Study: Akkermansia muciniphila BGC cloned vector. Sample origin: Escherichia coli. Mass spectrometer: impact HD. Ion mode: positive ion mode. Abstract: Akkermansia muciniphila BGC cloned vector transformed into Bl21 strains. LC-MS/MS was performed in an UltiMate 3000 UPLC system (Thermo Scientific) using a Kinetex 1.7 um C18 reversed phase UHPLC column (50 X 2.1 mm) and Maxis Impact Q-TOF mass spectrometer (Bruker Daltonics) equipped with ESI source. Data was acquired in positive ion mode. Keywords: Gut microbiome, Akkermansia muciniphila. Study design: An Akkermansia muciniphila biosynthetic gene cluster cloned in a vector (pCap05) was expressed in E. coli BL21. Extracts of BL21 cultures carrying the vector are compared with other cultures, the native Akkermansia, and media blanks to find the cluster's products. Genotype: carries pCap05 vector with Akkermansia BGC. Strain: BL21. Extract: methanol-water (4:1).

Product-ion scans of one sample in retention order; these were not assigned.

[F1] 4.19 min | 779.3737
MAJOR: 280.146 308.140 309.143
MINOR: 226.119 281.147 357.177 472.242 473.251

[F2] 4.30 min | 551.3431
MAJOR: 182.119 229.156
MINOR: 70.066 183.148 208.061 210.112 211.115 211.147 230.159 244.128 280.144 295.204 326.208 452.265

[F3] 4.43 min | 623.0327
MAJOR: 477.989 540.006 558.017 623.032
MINOR: 287.952 289.943 290.926 291.940 331.954 351.959 393.970 395.968 413.978 415.973 455.988 457.982 475.993 541.009

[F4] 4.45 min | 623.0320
MAJOR: 477.988 540.005 558.016 623.033
MINOR: 125.992 269.935 289.946 331.954 351.960 371.965 393.971 395.967 413.975 415.973 455.988 457.980 475.993 541.009

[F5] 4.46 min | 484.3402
MAJOR: 310.275 311.281
MINOR: 101.057 142.050 142.085 159.080 256.130 280.140 484.340

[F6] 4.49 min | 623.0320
MAJOR: 477.988 540.005 558.018 623.033
MINOR: 269.936 289.944 331.955 351.960 353.956 393.971 398.241 413.977 415.973 455.985 457.987 475.993 478.991 541.010

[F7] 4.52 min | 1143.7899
MAJOR: 376.260 377.263 393.286
MINOR: 394.277

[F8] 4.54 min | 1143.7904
MAJOR: 376.260 377.263 393.287
MINOR: 394.278

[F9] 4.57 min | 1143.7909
MAJOR: 376.260 377.263 393.286
MINOR: 394.277

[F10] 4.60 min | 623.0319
MAJOR: 475.993 477.989 540.007 558.017 623.031
MINOR: 289.944 291.940 331.956 351.962 393.972 413.975 415.973 455.988 457.985 541.010

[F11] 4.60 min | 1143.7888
MAJOR: 376.260 377.263 393.286
MINOR: 394.283

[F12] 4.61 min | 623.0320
MAJOR: 455.988 477.988 540.007 558.017 623.033
MINOR: 289.945 290.924 291.939 329.964 331.955 351.961 393.971 413.977 415.972 457.983 475.993 478.990 541.009

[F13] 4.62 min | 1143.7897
MAJOR: 376.261 377.264 393.287
MINOR: 394.278

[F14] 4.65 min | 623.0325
MAJOR: 477.990 540.005 558.017 623.032
MINOR: 125.992 289.944 291.940 329.959 331.954 351.959 393.971 413.978 415.972 455.989 457.984 475.995 478.994 541.009

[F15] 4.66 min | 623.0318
MAJOR: 477.990 540.005 558.016 623.032
MINOR: 289.944 331.953 351.960 353.954 373.964 393.971 398.241 413.976 415.972 455.986 457.983 475.994 478.989 541.010

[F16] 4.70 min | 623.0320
MAJOR: 477.989 540.005 558.016 623.032
MINOR: 269.938 287.947 289.942 290.928 331.953 351.960 353.954 393.968 413.975 415.973 455.987 457.985 475.994 541.008

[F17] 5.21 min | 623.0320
MAJOR: 477.989 540.006 558.016 623.033
MINOR: 289.943 291.939 331.957 351.960 353.955 393.971 395.964 413.977 415.971 455.989 457.984 475.992 478.983 541.009

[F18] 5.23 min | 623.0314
MAJOR: 475.995 477.988 540.006 558.017 623.033
MINOR: 287.947 289.945 291.940 331.957 351.961 393.971 413.977 415.975 455.989 457.984 478.985 541.009 559.022

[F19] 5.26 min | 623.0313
MAJOR: 477.990 540.006 558.018 623.032
MINOR: 269.938 289.945 291.940 331.954 351.959 353.955 393.971 413.976 415.972 455.988 457.984 475.994 478.990 541.008

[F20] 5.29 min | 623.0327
MAJOR: 477.990 540.005 558.016 623.032
MINOR: 287.948 289.942 329.959 331.956 351.961 353.954 393.972 413.977 415.972 455.989 457.981 475.994 478.987 541.006

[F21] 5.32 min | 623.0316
MAJOR: 475.994 477.990 540.006 558.015 623.031
MINOR: 289.943 290.929 331.956 333.951 351.960 353.956 393.971 413.975 415.971 455.986 457.986 478.987 541.007

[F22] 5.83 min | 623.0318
MAJOR: 475.992 477.989 540.006 558.016 623.032
MINOR: 269.937 289.943 290.927 291.940 331.954 351.959 393.969 413.977 415.971 455.987 457.984 478.990 541.008

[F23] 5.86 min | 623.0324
MAJOR: 477.991 540.006 558.016 623.032
MINOR: 287.949 289.944 311.948 331.956 351.961 393.970 395.963 413.975 415.974 455.988 457.983 475.992 478.990 541.009

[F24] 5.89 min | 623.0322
MAJOR: 477.989 540.006 558.017 623.033
MINOR: 289.944 331.956 351.959 373.966 393.972 413.976 415.972 455.988 457.985 475.994 478.988 541.008

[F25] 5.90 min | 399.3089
MAJOR: 399.309
MINOR: 398.244 399.209 399.241

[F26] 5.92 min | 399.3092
MAJOR: 398.243 399.309
MINOR: 399.246

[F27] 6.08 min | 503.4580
MAJOR: 123.117 364.321 430.369 501.377 503.457
MINOR: 365.323 431.375 432.381

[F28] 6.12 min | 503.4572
MAJOR: 123.118 364.321 430.368 431.370 432.383 501.376 503.458
MINOR: 81.072 110.061 319.308 365.327 366.331 402.367 433.383

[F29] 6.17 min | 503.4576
MAJOR: 123.118 364.319 430.370 431.373 501.378 503.462
MINOR: 81.069 84.080 96.092 124.122 365.326 366.340 402.392 432.377 433.386

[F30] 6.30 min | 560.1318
MAJOR: 223.063 224.065 225.058 227.044 287.007 301.061 302.060 356.073 357.067 358.069 359.066 560.133
MINOR: 226.061 228.044 286.013 288.006 299.065 300.065

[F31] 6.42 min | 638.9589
MAJOR: 117.092 118.095 124.082 133.086 175.133 195.104 291.217 313.197 389.248 636.146

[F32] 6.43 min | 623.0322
MAJOR: 477.988 540.007 558.015 623.032
MINOR: 287.949 289.943 290.930 331.954 351.960 353.952 393.972 413.977 415.974 455.986 457.981 475.992 478.989 541.009

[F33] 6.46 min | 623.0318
MAJOR: 477.989 540.006 558.015 623.032
MINOR: 289.945 331.954 351.959 353.958 373.967 393.970 413.978 415.974 455.987 457.981 475.992 541.008

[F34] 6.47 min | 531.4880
MAJOR: 123.117 392.354 458.400 459.401 460.411 531.488
MINOR: 161.061 181.048 207.065 209.081 235.061 253.070 309.136 393.362 394.366 430.400 479.260 529.354

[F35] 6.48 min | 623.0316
MAJOR: 477.990 540.006 558.017 623.031
MINOR: 287.948 289.945 331.954 351.961 353.954 373.963 393.971 413.977 415.972 455.987 457.984 475.995 541.010

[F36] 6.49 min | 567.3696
MAJOR: 277.179 279.193 327.160 329.174
MINOR: 278.181 284.295 312.321 313.181 328.165 567.370

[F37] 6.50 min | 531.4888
MAJOR: 123.118 392.351 458.399 459.406 460.412 531.491
MINOR: 110.063 124.122 163.076 207.067 253.073 393.359 394.363 430.403 529.411

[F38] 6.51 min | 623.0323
MAJOR: 477.989 540.006 558.016 623.032
MINOR: 289.943 331.953 351.960 353.956 373.964 393.971 395.969 413.977 415.974 455.989 457.985 475.994 478.991 541.009

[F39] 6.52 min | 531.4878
MAJOR: 123.118 392.352 458.400 459.403 460.416 531.488
MINOR: 81.073 124.119 163.075 229.158 255.117 393.353 394.360 430.405 461.417 529.353

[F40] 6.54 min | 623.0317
MAJOR: 477.989 540.006 558.015 623.032
MINOR: 125.992 289.944 291.939 331.955 351.960 353.958 393.971 413.977 415.974 455.988 457.980 475.994 478.987 541.008

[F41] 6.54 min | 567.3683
MAJOR: 277.177 278.182 327.160
MINOR: 279.194 328.164 329.173 567.367

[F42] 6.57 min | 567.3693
MAJOR: 277.178 327.161
MINOR: 278.182 279.193 313.182 328.159 329.169 567.371

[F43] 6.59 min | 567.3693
MAJOR: 277.179 327.160
MINOR: 278.183 279.191 328.163 329.178 567.368

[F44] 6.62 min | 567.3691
MAJOR: 277.178 327.162
MINOR: 278.182 279.192 280.197 313.181 328.166 329.177 567.371

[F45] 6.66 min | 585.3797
MAJOR: 583.365 585.380
MINOR: 401.190 415.179 558.012

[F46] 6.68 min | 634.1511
MAJOR: 223.062 286.011 287.008 301.060 357.067 358.069 360.031 634.151
MINOR: 224.064 225.060 227.047 299.061 300.064 302.062 355.072 356.069 359.067 373.094

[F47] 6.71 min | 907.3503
MAJOR: 907.350
MINOR: 119.087 515.192 690.237 768.292 808.323 809.326 886.371 887.373 888.374

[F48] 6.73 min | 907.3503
MAJOR: 907.350
MINOR: 119.085 515.199 690.251 768.302 769.298 808.314 809.328 886.373 887.369 888.380 905.610

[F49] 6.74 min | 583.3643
MAJOR: 583.363
MINOR: 120.997 181.084 193.016 211.027 329.175 345.173 401.198 415.180 417.194 558.014 581.341

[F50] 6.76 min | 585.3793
MAJOR: 583.364 585.377
MINOR: 401.198

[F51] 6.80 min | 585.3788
MAJOR: 401.201 583.364 585.380
MINOR: 133.086 151.036 313.178 371.250 402.204 441.227 558.018

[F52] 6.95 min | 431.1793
MAJOR: 429.318 431.180
MINOR: 119.085 135.079 415.149 416.156

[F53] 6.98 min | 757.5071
MAJOR: 195.003
MINOR: 117.092 146.096 175.134 239.093 299.068 389.253 415.041 505.335 563.500 564.510 585.483

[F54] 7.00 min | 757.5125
MAJOR: 195.003 757.515
MINOR: 117.092 133.087 157.103 175.133 186.124 215.144 233.174 299.064 355.071 359.025 389.252 563.508 564.507 585.485 586.497 589.517

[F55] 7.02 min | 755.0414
MAJOR: 175.132 195.004 563.505 564.507
MINOR: 99.082 102.068 115.076 117.091 133.084 146.096 215.145 233.176 255.159 313.198 565.509 579.519 585.481 679.453

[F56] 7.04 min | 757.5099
MAJOR: 195.003 757.516
MINOR: 117.092 168.108 175.133 186.124 233.175 234.177 299.063 300.067 389.246 447.297 563.500 564.504 585.493 586.487 589.520 737.497

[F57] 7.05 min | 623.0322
MAJOR: 477.989 540.006 558.016 623.032
MINOR: 289.942 331.955 351.961 353.955 373.965 393.970 395.965 413.976 415.973 455.989 457.983 475.992 478.991 541.010

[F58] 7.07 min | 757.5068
MAJOR: 195.003 563.502 757.515
MINOR: 102.068 133.086 175.135 564.511 565.522 585.481

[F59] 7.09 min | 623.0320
MAJOR: 477.989 540.005 558.017 623.032
MINOR: 289.943 331.954 351.960 353.954 393.969 413.978 415.973 455.986 457.984 475.995 478.981 541.009 559.016

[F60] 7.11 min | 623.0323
MAJOR: 477.990 540.006 558.017 623.033
MINOR: 287.949 289.944 331.954 333.950 351.961 353.954 393.970 395.966 413.977 415.972 455.987 457.982 475.992 541.010

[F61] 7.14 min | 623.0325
MAJOR: 475.993 477.989 540.006 558.018 623.032
MINOR: 269.939 289.944 331.955 351.960 353.954 373.966 393.971 413.976 415.972 455.988 457.984 541.008 559.016

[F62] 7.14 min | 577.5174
MAJOR: 558.462 559.466 575.414 577.520
MINOR: 95.086 121.099 165.087 239.239 292.201 560.467 575.334

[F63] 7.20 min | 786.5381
MAJOR: 195.003 233.176 786.539
MINOR: 108.088 117.092 157.104 157.125 175.134 184.075 186.125 215.145 371.244 389.249 447.298 463.236 563.365 621.423 784.564

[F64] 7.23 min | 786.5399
MAJOR: 175.133 195.003 786.539
MINOR: 117.092 133.086 184.074 186.124 233.174 234.179 331.212 389.251 447.292 525.353 563.369 621.426 679.455 737.499 783.521

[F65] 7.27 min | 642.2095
MAJOR: 237.081 285.010 299.062 355.071 356.071 359.030
MINOR: 73.047 91.060 167.054 223.064 225.045 238.080 239.083 281.049 300.061 303.022 357.069 371.103

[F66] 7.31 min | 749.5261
MAJOR: 563.503 577.518 578.524
MINOR: 102.067 117.090 133.086 135.101 146.094 195.003 221.141 233.174 239.237 265.252 339.297 389.248 564.501 575.504 579.524

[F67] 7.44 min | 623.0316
MAJOR: 335.220 385.202 477.989 540.005 558.015 623.031
MINOR: 289.942 313.181 331.954 336.222 351.962 386.207 393.971 413.976 415.974 455.988 475.994 541.007

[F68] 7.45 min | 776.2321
MAJOR: 195.003 223.065 299.063 355.072 356.072 359.030 371.102 429.086
MINOR: 117.093 225.043 281.053 285.009 300.062 357.065 360.029 361.027 372.103 603.533

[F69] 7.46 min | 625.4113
MAJOR: 335.220 622.029 623.032
MINOR: 336.223 385.203 477.990 540.006 558.015 625.410

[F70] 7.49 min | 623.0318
MAJOR: 477.988 540.006 558.016 623.032
MINOR: 287.948 289.943 331.954 333.953 335.220 351.961 373.963 393.970 395.964 413.976 415.973 455.987 475.993 541.010

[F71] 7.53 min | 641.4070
MAJOR: 313.183 553.391 641.405
MINOR: 114.066 133.087 314.183 401.197 473.218 554.394

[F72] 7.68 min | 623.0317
MAJOR: 475.995 477.988 540.006 558.018 623.030
MINOR: 289.944 329.954 331.951 351.959 393.970 395.969 413.977 415.971 455.985 457.984 478.992 541.009 559.018

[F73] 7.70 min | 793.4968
MAJOR: 195.004 198.974 793.495
MINOR: 117.093 175.135 215.146 216.982 233.174 313.204 389.253 496.326 554.386 554.885 563.373 603.535 612.931 641.436 679.459

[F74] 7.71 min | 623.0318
MAJOR: 477.989 540.006 558.016 623.032
MINOR: 269.938 289.945 291.937 331.955 335.222 351.960 353.957 393.971 413.975 415.974 455.989 475.992 541.008 559.019
